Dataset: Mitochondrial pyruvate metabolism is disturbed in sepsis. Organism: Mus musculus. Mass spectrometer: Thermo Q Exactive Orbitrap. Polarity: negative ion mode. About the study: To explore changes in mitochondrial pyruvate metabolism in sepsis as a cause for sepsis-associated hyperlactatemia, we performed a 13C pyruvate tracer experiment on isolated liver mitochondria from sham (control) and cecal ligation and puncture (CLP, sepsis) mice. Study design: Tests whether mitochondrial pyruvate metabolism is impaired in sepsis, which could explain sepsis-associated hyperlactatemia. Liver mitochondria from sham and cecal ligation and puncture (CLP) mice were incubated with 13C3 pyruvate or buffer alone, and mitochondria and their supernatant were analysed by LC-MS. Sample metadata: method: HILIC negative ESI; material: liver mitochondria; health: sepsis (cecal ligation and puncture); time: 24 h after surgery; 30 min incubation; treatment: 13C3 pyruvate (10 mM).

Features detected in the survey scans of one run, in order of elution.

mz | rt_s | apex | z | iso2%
644.991 | 59 | 5.2e5 | - | -
141.020 | 59 | 9.0e5 | - | -
291.006 | 60 | 4.9e6 | 1 | -
209.004 | 60 | 2.1e6 | 1 | -
99.009 | 60 | 1.1e6 | - | -
373.009 | 60 | 4.7e6 | 1 | -
101.024 | 60 | 4.1e6 | - | -
166.087 | 60 | 2.0e6 | - | -
115.040 | 60 | 1.8e6 | - | -
127.997 | 60 | 1.4e6 | - | -
455.013 | 61 | 3.4e6 | - | -
537.016 | 61 | 2.8e6 | - | -
783.024 | 61 | 1.1e6 | - | -
701.022 | 62 | 2.6e6 | 1 | -
962.045 | 62 | 1.1e6 | - | -
865.026 | 62 | 6.7e5 | - | -
947.027 | 62 | 5.5e5 | 1 | 30
553.037 | 63 | 1.0e6 | - | -
169.048 | 63 | 7.3e5 | - | -
887.028 | 63 | 7.3e5 | 2 | -
529.038 | 63 | 7.1e5 | 1 | -
212.075 | 64 | 1.4e7 | - | -
201.025 | 64 | 2.7e6 | 1 | 17
838.040 | 64 | 1.8e6 | 2 | -
797.541 | 64 | 8.4e5 | - | -
756.540 | 64 | 5.9e5 | - | -
879.041 | 64 | 6.7e6 | 1 | 7
961.043 | 64 | 4.4e6 | - | -
447.034 | 64 | 2.4e6 | 1 | 15
283.027 | 64 | 2.2e6 | 1 | 17
895.015 | 64 | 1.9e6 | - | -
1043.044 | 64 | 1.6e6 | 1 | 9
920.042 | 64 | 1.4e6 | 2 | -
977.016 | 64 | 1.2e6 | 1 | -
846.027 | 64 | 9.6e5 | 1 | -
141.013 | 64 | 6.4e5 | - | -
723.024 | 64 | 5.6e5 | - | -
611.041 | 64 | 5.6e5 | 1 | -
797.040 | 65 | 1.2e7 | 1 | 6
485.003 | 65 | 5.2e6 | 1 | 8
